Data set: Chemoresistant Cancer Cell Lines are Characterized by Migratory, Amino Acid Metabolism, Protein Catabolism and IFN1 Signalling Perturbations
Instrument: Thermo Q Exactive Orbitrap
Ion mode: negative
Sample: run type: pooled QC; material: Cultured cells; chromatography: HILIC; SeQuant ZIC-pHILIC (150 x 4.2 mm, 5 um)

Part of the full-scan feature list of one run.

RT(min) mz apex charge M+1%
15.88 1098.651 3.0e6 - -
15.88 760.751 1.9e6 - -
15.88 983.669 1.9e6 - -
15.88 190.955 1.8e6 - -
15.88 91.639 1.4e6 - -
15.88 112.040 1.3e6 - -
15.88 798.796 1.1e6 - -
15.88 904.760 1.1e6 - -
15.88 379.385 1.1e6 - -
15.88 928.714 1.1e6 - -
15.88 932.689 1.0e6 - -
15.88 274.973 8.6e5 - -
15.88 156.955 7.0e5 - -
15.88 838.058 6.3e5 - -
15.88 103.410 5.1e5 - -
15.89 495.841 3.5e6 - -
15.89 246.942 3.0e6 - -
15.89 630.832 2.3e6 - -
15.89 749.759 2.0e6 - -
15.89 666.279 1.5e6 - -
15.89 686.279 1.4e6 2 72
15.89 207.953 1.3e6 - -
15.89 732.092 1.2e6 - -
15.89 813.733 1.1e6 - -
15.89 146.979 9.7e5 - -
15.89 357.907 8.8e5 - -
15.89 168.973 7.5e5 - -
15.89 692.833 6.6e5 - -
15.89 91.636 6.5e5 - -
15.89 787.805 6.3e5 - -
15.91 694.805 3.0e6 - -
15.91 190.018 1.7e6 - -
15.91 493.868 1.6e6 - -
15.91 866.715 1.5e6 - -
15.91 739.261 1.4e6 - -
15.91 840.788 1.1e6 - -
15.91 959.713 1.0e6 - -
15.91 893.768 8.8e5 - -
15.91 664.306 8.1e5 - -
15.91 716.129 7.9e5 - -
15.91 633.299 7.9e5 - -
15.91 935.759 7.5e5 - -
15.91 684.315 6.2e5 - -
15.92 402.870 2.9e6 - -
15.92 303.908 2.0e6 - -
15.92 165.973 1.9e6 - -
15.92 811.758 1.5e6 - -
15.92 769.769 1.4e6 - -
15.92 202.952 1.3e6 - -
15.92 895.744 9.0e5 - -
15.94 853.751 1.2e6 - -
15.94 719.262 1.2e6 - -
15.94 164.964 1.2e6 - -
15.94 661.833 1.2e6 - -
15.94 842.762 9.8e5 - -
15.94 738.111 9.5e5 - -
15.94 208.954 8.9e5 - -
15.94 675.298 5.3e5 - -
15.94 268.939 4.2e5 - -
15.95 601.804 3.3e6 - -
15.95 145.978 1.6e6 - -
15.95 789.779 1.5e6 - -
15.95 548.825 1.1e6 - -
15.95 337.396 8.3e5 - -
15.95 228.913 6.7e5 - -
15.95 418.903 6.1e5 - -
15.95 358.908 4.3e5 - -
15.97 705.796 2.7e6 - -
15.97 614.800 1.6e6 - -
15.97 588.840 1.5e6 - -
15.97 185.971 1.2e6 - -
15.97 432.368 1.2e6 2 56
15.97 809.789 1.1e6 - -
15.97 362.891 9.1e5 - -
15.97 294.937 9.0e5 - -
15.97 686.775 8.7e5 - -
15.97 655.288 7.5e5 - -
15.97 272.906 6.8e5 - -
15.97 695.307 6.5e5 - -
15.97 948.721 6.1e5 - -
15.97 163.994 5.5e5 - -
15.97 218.828 4.0e5 - -
15.98 230.936 2.6e6 - -
15.98 683.436 2.2e6 - -
15.98 833.741 1.5e6 - -
15.98 789.401 1.3e6 - -
15.98 754.081 1.1e6 - -
15.98 873.759 8.1e5 - -
15.98 745.816 7.9e5 - -
15.98 913.776 7.4e5 - -
15.98 123.971 7.1e5 - -
15.98 268.909 6.1e5 - -
15.98 417.857 4.1e5 - -
16.00 736.796 2.5e6 - -
16.00 190.943 1.8e6 - -
16.00 939.704 9.3e5 - -
16.00 463.369 6.3e5 - -
16.00 513.328 5.6e5 - -
16.00 241.921 5.5e5 - -
16.01 296.906 1.7e6 - -
16.01 855.723 1.4e6 - -
16.01 167.960 1.3e6 - -
16.01 756.805 1.1e6 - -
16.01 188.921 9.8e5 - -
16.01 862.772 8.5e5 - -
16.01 602.307 4.8e5 - -
16.03 641.823 1.9e6 - -
16.03 482.877 7.7e5 - -
16.03 661.449 7.1e5 - -
16.03 906.732 6.9e5 - -
16.04 409.885 1.5e6 - -
16.04 114.936 1.2e6 - -
16.04 560.816 1.0e6 - -
16.04 102.990 8.7e5 - -
16.04 569.333 7.8e5 - -
16.04 703.823 7.4e5 - -
16.04 558.341 7.2e5 - -
16.04 421.378 6.5e5 - -
16.04 917.726 6.4e5 - -
16.04 161.976 5.2e5 - -
16.04 124.971 5.2e5 - -
16.04 547.352 4.6e5 - -
16.06 189.942 3.4e6 - -
16.06 390.378 1.3e6 2 67
16.06 454.351 8.6e5 2 59
16.07 800.769 1.7e6 - -
16.07 840.787 1.0e6 - -
16.09 758.777 2.2e6 - -
16.09 882.778 9.6e5 - -
16.09 134.973 9.4e5 - -
16.09 161.045 4.9e5 - -
16.09 100.996 3.9e5 - -
16.10 714.814 1.4e6 - -
16.10 485.350 6.3e5 - -
16.10 369.385 5.2e5 - -
16.10 91.636 4.7e5 - -
16.10 140.984 4.4e5 - -
16.12 710.114 6.8e5 - -
16.12 315.902 5.2e5 - -
16.12 294.876 5.0e5 - -
16.13 255.232 1.9e6 - -
16.13 163.963 1.3e6 - -
16.13 397.860 5.9e5 - -
16.13 358.907 5.5e5 - -
16.13 421.378 4.7e5 - -
16.15 228.901 5.5e5 - -
16.15 538.333 5.3e5 - -
16.18 463.870 7.0e5 - -
16.18 188.956 6.9e5 - -
16.20 604.781 7.8e5 - -
16.20 767.739 7.7e5 - -
16.20 291.895 4.0e5 - -
16.21 449.843 2.5e6 - -
16.21 860.699 2.2e6 - -
16.21 555.814 1.9e6 - -
16.21 588.792 1.7e6 - -
16.21 641.774 1.4e6 - -
16.21 502.837 1.3e6 - -
16.21 694.754 1.3e6 - -
16.21 628.809 7.3e5 - -
16.21 586.820 6.8e5 - -
16.21 617.820 4.6e5 - -
16.21 376.887 4.5e5 - -
16.21 226.920 4.1e5 - -
16.23 482.828 3.1e6 - -
16.23 365.873 2.5e6 - -
16.23 988.646 2.1e6 - -
16.23 460.847 1.7e6 - -
16.23 577.802 1.5e6 - -
16.23 333.059 1.5e6 - -
16.23 491.846 1.4e6 - -
16.23 966.662 8.8e5 - -
16.23 639.801 8.7e5 - -
16.23 227.201 7.5e5 - -
16.23 820.718 6.8e5 - -
16.23 650.791 6.7e5 - -
16.23 522.846 5.4e5 - -
16.23 562.818 4.1e5 - -
16.24 542.807 3.2e6 - -
16.24 407.864 1.9e6 - -
16.24 354.882 1.8e6 - -
16.24 406.848 1.7e6 - -
16.24 630.784 1.4e6 - -
16.24 661.775 9.7e5 - -
16.24 533.837 8.7e5 - -
16.24 377.366 8.0e5 - -
16.24 606.781 7.6e5 - -
16.24 438.865 6.8e5 - -
16.24 478.834 6.0e5 - -
16.24 683.764 6.0e5 - -
16.24 566.808 5.1e5 - -
16.24 723.787 5.0e5 - -
16.26 308.898 3.1e6 - -
16.26 476.835 2.7e6 - -
16.26 648.772 2.6e6 - -
16.26 429.846 2.5e6 - -
16.26 472.819 1.9e6 - -
16.26 385.869 1.5e6 - -
16.26 405.843 1.4e6 - -
16.26 366.855 1.4e6 - -
16.26 220.918 1.3e6 - -
16.26 489.825 1.2e6 - -
16.26 198.936 1.2e6 - -
16.26 544.828 1.1e6 - -
16.26 500.817 9.9e5 - -
16.26 575.830 8.0e5 - -
16.26 556.802 7.8e5 - -
16.26 600.766 7.2e5 - -
16.26 238.929 7.1e5 - -
16.26 776.716 6.7e5 - -
16.26 425.852 6.5e5 - -
16.26 494.802 6.0e5 - -
16.26 270.900 5.4e5 - -
16.27 352.861 3.5e6 - -
16.27 458.825 3.3e6 - -
16.27 392.880 2.1e6 - -
16.27 202.934 2.1e6 - -
16.27 260.892 1.6e6 - -
16.27 300.884 1.5e6 - -
16.27 394.852 1.4e6 - -
16.27 447.834 1.3e6 - -
16.27 319.875 1.3e6 - -
16.27 383.861 9.6e5 - -
16.27 597.809 9.3e5 - -
16.27 341.871 8.5e5 - -
16.27 747.737 8.3e5 - -
16.27 714.754 7.8e5 - -
16.27 372.855 6.7e5 - -
16.27 388.838 5.6e5 - -
16.27 692.781 5.4e5 - -
16.27 1024.623 5.3e5 - -
16.27 681.793 5.1e5 - -
16.27 322.866 3.9e5 - -
16.29 136.962 2.5e6 - -
16.29 471.837 2.4e6 - -
16.29 414.862 2.1e6 - -
16.29 513.829 1.5e6 - -
16.29 343.877 1.0e6 - -
16.29 480.855 9.7e5 - -
16.29 290.896 9.6e5 - -
16.29 531.815 8.2e5 - -
16.29 220.900 7.6e5 - -
16.29 584.790 4.1e5 - -
16.30 312.893 1.3e6 - -
16.30 206.988 9.2e5 - -
16.30 608.795 8.7e5 - -
16.30 216.928 8.2e5 - -
16.30 238.910 6.6e5 - -
16.30 659.812 5.3e5 - -
16.30 377.866 5.3e5 - -
16.30 419.357 4.9e5 - -
16.30 323.902 4.6e5 - -
16.30 272.936 4.3e5 - -
16.30 162.936 3.9e5 - -
16.32 166.996 1.7e6 - -
16.32 312.952 6.3e5 - -
16.32 340.876 6.0e5 - -
16.32 706.730 3.8e5 - -
16.33 272.960 1.1e6 - -
16.35 484.883 4.1e5 - -
16.36 378.924 7.0e5 - -
16.38 105.936 1.4e6 - -
16.38 229.790 3.9e5 - -
16.42 390.377 4.6e5 - -
16.44 96.988 1.4e6 - -
16.44 188.953 4.9e5 - -
16.48 358.908 4.1e5 - -
16.53 176.817 3.9e5 - -
16.54 168.990 4.0e5 - -
16.59 303.765 1.2e6 - -
16.59 399.665 4.6e5 - -
16.60 133.000 8.4e5 - -
16.60 472.888 7.2e5 - -
16.60 406.916 5.2e5 - -
16.60 218.828 4.0e5 - -
16.62 133.031 1.0e6 - -
16.62 383.896 7.8e5 - -
16.62 366.924 6.0e5 - -
16.62 301.767 5.9e5 - -
16.62 330.913 5.1e5 - -
16.63 194.988 3.2e6 - -
16.63 260.960 2.6e6 - -
16.63 282.020 2.1e6 2 25
16.63 133.024 1.4e6 - -
16.63 232.910 8.7e5 - -
16.63 671.011 7.4e5 - -
16.63 436.876 4.6e5 - -
16.65 300.952 1.3e6 - -
16.65 136.985 7.9e5 - -
16.65 420.956 6.4e5 - -
16.65 350.910 5.5e5 - -
16.65 409.966 4.9e5 - -
16.65 378.965 4.6e5 - -
16.66 609.010 1.8e6 1 16
16.66 230.912 1.4e6 - -
16.66 321.842 4.2e5 - -
16.66 473.938 4.1e5 - -
16.68 630.992 9.9e5 1 30
16.68 714.974 6.7e5 - -
16.68 216.996 5.7e5 - -
16.70 289.115 7.2e5 - -
16.70 133.033 6.0e5 - -
16.70 133.000 5.7e5 - -
16.70 649.002 4.4e5 - -
16.73 260.023 8.7e5 - -
16.74 316.726 2.1e6 - -
16.74 116.007 6.3e5 - -
16.77 405.658 5.8e5 - -
16.77 328.058 4.9e5 - -
16.79 227.793 3.1e6 - -
16.79 310.733 2.9e6 - -
16.79 216.830 2.4e6 - -
16.79 401.663 1.1e6 - -
16.80 403.661 1.0e6 - -
16.82 193.035 4.4e5 - -
16.89 283.034 6.3e5 - -
16.89 549.950 4.1e5 - -
16.91 243.042 2.6e6 1 8
16.91 271.999 7.3e5 - -
16.91 349.006 6.2e5 - -
16.92 302.980 7.9e5 1 17
16.92 318.724 4.4e5 - -
16.94 94.980 2.7e6 - -
16.94 402.994 4.2e5 - -
16.97 300.984 1.1e6 1 12
16.97 222.064 4.8e5 - -
16.98 527.967 8.1e5 1 19
16.98 156.943 7.2e5 - -
16.98 305.763 6.8e5 - -
16.98 275.088 5.4e5 - -
17.00 259.022 1.8e6 - -
17.03 189.051 1.2e6 - -
17.12 347.046 9.0e5 1 14
17.14 90.971 4.9e5 - -
17.17 130.032 5.1e5 - -
17.18 151.038 3.5e6 2 14
17.18 219.562 1.2e6 - -
17.18 96.935 4.1e5 - -
17.20 253.958 4.2e5 - -
17.21 251.960 5.8e5 - -
17.21 146.045 3.9e5 - -
17.23 440.131 1.6e6 1 26
17.23 241.030 7.6e5 - -
17.23 739.496 6.3e5 1 60
17.23 506.990 4.6e5 - -
17.24 263.038 2.7e6 - -
17.24 201.038 2.3e6 - -
17.24 161.045 1.2e6 - -
17.24 371.218 7.9e5 - -
17.24 219.048 5.7e5 - -
17.24 245.027 4.8e5 - -
17.24 285.020 4.3e5 - -
17.26 359.119 2.8e6 1 14
17.26 299.014 6.9e5 - -
17.27 505.987 3.1e6 - -
17.27 672.056 6.9e5 - -
17.27 655.107 5.1e5 - -
17.27 277.032 3.9e5 - -
17.29 215.032 2.1e6 1 10
17.29 306.076 2.0e6 - -
17.29 337.024 5.6e5 2 52
17.29 242.051 5.1e5 - -
17.29 235.013 4.7e5 - -
17.29 695.039 4.5e5 1 54
17.29 179.039 3.8e5 - -
17.30 154.062 1.5e6 1 7
17.30 677.050 1.3e6 1 34
17.32 673.057 2.9e6 1 39
17.32 633.125 2.0e6 1 29
17.35 175.036 2.0e6 1 6
17.35 116.071 1.5e6 - -
17.35 336.025 7.1e5 - -
17.35 338.065 6.8e5 1 16
17.35 90.028 5.2e5 - -
17.36 487.304 8.4e5 1 30
17.38 132.030 6.7e5 - -
17.38 426.021 4.5e5 - -
17.39 744.083 7.1e5 1 25
17.41 649.098 4.8e5 - -
17.43 371.538 7.5e5 2 29
17.44 514.326 9.6e5 - -
17.46 184.985 8.4e5 - -
17.46 560.182 4.0e5 - -
17.47 94.980 2.5e6 - -
17.47 204.913 8.4e5 - -
17.56 153.067 1.5e6 - -
17.59 95.985 1.3e6 - -
17.59 241.011 4.5e5 - -
17.68 96.935 5.1e5 - -
17.72 94.980 2.3e6 - -
17.73 100.985 2.0e6 - -
17.85 138.941 1.4e6 - -
17.87 100.985 1.7e6 - -
17.88 182.931 1.5e6 - -
17.88 200.942 8.0e5 - -
17.90 588.073 3.8e5 - -
17.91 94.980 2.2e6 - -
17.94 385.695 1.9e6 - -
17.94 196.925 5.0e5 - -
17.94 261.072 4.0e5 - -
